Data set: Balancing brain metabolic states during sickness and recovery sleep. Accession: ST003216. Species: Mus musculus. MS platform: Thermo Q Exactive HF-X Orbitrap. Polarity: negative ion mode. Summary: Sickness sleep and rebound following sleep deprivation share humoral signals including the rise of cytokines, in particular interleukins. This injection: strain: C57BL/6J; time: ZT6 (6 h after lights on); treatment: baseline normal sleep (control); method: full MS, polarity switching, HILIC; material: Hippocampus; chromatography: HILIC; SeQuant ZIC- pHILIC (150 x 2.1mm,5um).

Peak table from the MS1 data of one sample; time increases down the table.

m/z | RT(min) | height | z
156.3747 | 10.86 | 6.6e5 | -
352.8420 | 10.86 | 6.3e5 | -
78.9639 | 10.86 | 5.9e5 | -
349.0132 | 10.86 | 5.2e5 | -
188.9354 | 10.86 | 5.1e5 | -
878.8124 | 10.88 | 3.7e6 | 1
87.4761 | 10.88 | 3.1e6 | -
205.9382 | 10.88 | 1.6e6 | -
550.8414 | 10.88 | 1.5e6 | -
407.8371 | 10.88 | 1.2e6 | -
78.9645 | 10.88 | 1.1e6 | -
724.8173 | 10.88 | 1.1e6 | -
151.0397 | 10.88 | 1.0e6 | -
248.8863 | 10.88 | 8.7e5 | -
220.1463 | 10.88 | 6.3e5 | -
78.9536 | 10.88 | 5.9e5 | -
791.3322 | 10.88 | 4.4e5 | -
92.0214 | 10.88 | 4.2e5 | -
374.8778 | 10.89 | 4.8e6 | -
406.8395 | 10.89 | 1.0e6 | -
107.9631 | 10.89 | 9.7e5 | -
80.9630 | 10.89 | 8.5e5 | -
76.9791 | 10.89 | 4.8e5 | -
186.9352 | 10.91 | 4.5e6 | -
138.9351 | 10.91 | 2.3e6 | -
174.9135 | 10.91 | 2.1e6 | -
174.9667 | 10.91 | 1.9e6 | -
350.9032 | 10.91 | 1.7e6 | -
703.8514 | 10.91 | 6.9e5 | -
156.9096 | 10.91 | 6.1e5 | -
545.0493 | 10.91 | 6.1e5 | -
157.5198 | 10.91 | 4.1e5 | -
156.9423 | 10.93 | 3.4e6 | -
350.9763 | 10.93 | 1.2e6 | -
107.4648 | 10.93 | 7.2e5 | -
286.8961 | 10.93 | 5.9e5 | -
156.9288 | 10.95 | 1.9e6 | -
174.2843 | 10.95 | 1.4e6 | -
249.8842 | 10.95 | 9.4e5 | -
252.9334 | 10.95 | 3.4e5 | -
790.8304 | 10.97 | 2.3e6 | -
156.9626 | 10.97 | 1.7e6 | -
116.9640 | 10.97 | 5.3e5 | -
94.9973 | 10.97 | 4.1e5 | -
143.1073 | 11.01 | 3.2e6 | -
879.3145 | 11.01 | 5.9e5 | -
156.9103 | 11.02 | 4.0e5 | -
96.9598 | 11.04 | 2.6e6 | -
174.9144 | 11.04 | 1.2e6 | -
84.0089 | 11.06 | 2.2e6 | -
88.9878 | 11.06 | 8.1e5 | -
78.9645 | 11.06 | 4.2e5 | -
174.9733 | 11.10 | 3.1e6 | -
173.0089 | 11.10 | 3.0e6 | -
129.0190 | 11.10 | 1.3e6 | -
138.9352 | 11.10 | 9.7e5 | -
138.9703 | 11.12 | 3.3e6 | -
201.4120 | 11.12 | 5.1e5 | -
887.3256 | 11.12 | 3.0e5 | -
234.9353 | 11.14 | 8.1e5 | -
342.9383 | 11.15 | 8.3e5 | -
194.9270 | 11.17 | 4.5e6 | -
96.9693 | 11.17 | 4.0e6 | -
93.0343 | 11.19 | 3.9e6 | -
98.9556 | 11.19 | 7.6e5 | -
156.0300 | 11.19 | 4.2e5 | -
174.9755 | 11.21 | 4.4e6 | -
101.0605 | 11.21 | 3.8e6 | -
448.8872 | 11.21 | 2.4e6 | -
482.9602 | 11.21 | 7.4e5 | -
174.9989 | 11.21 | 6.7e5 | -
196.9233 | 11.21 | 4.0e5 | -
68.2317 | 11.21 | 4.0e5 | -
254.9130 | 11.21 | 3.8e5 | -
273.9229 | 11.21 | 3.5e5 | -
68.2323 | 11.21 | 3.4e5 | -
174.9362 | 11.23 | 2.7e6 | -
275.8814 | 11.23 | 6.6e5 | -
275.0168 | 11.27 | 7.7e5 | -
450.9805 | 11.27 | 4.6e5 | -
121.0292 | 11.28 | 4.3e6 | -
93.0343 | 11.28 | 4.3e6 | -
143.1074 | 11.28 | 3.6e6 | -
216.9248 | 11.28 | 6.0e5 | -
129.0917 | 11.30 | 2.7e6 | -
442.0161 | 11.30 | 1.1e6 | -
78.9583 | 11.30 | 1.1e6 | -
96.9693 | 11.32 | 3.9e6 | -
352.8991 | 11.34 | 8.8e5 | -
234.9354 | 11.34 | 7.6e5 | -
87.0084 | 11.34 | 4.4e5 | -
75.0449 | 11.36 | 7.5e5 | -
350.9084 | 11.36 | 7.2e5 | -
157.1230 | 11.38 | 4.3e6 | 1
73.0293 | 11.38 | 3.3e6 | -
101.0605 | 11.40 | 4.5e6 | -
86.9811 | 11.40 | 4.5e5 | -
173.0089 | 11.40 | 3.7e5 | -
111.0084 | 11.41 | 4.6e6 | 1
191.0141 | 11.41 | 7.5e5 | -
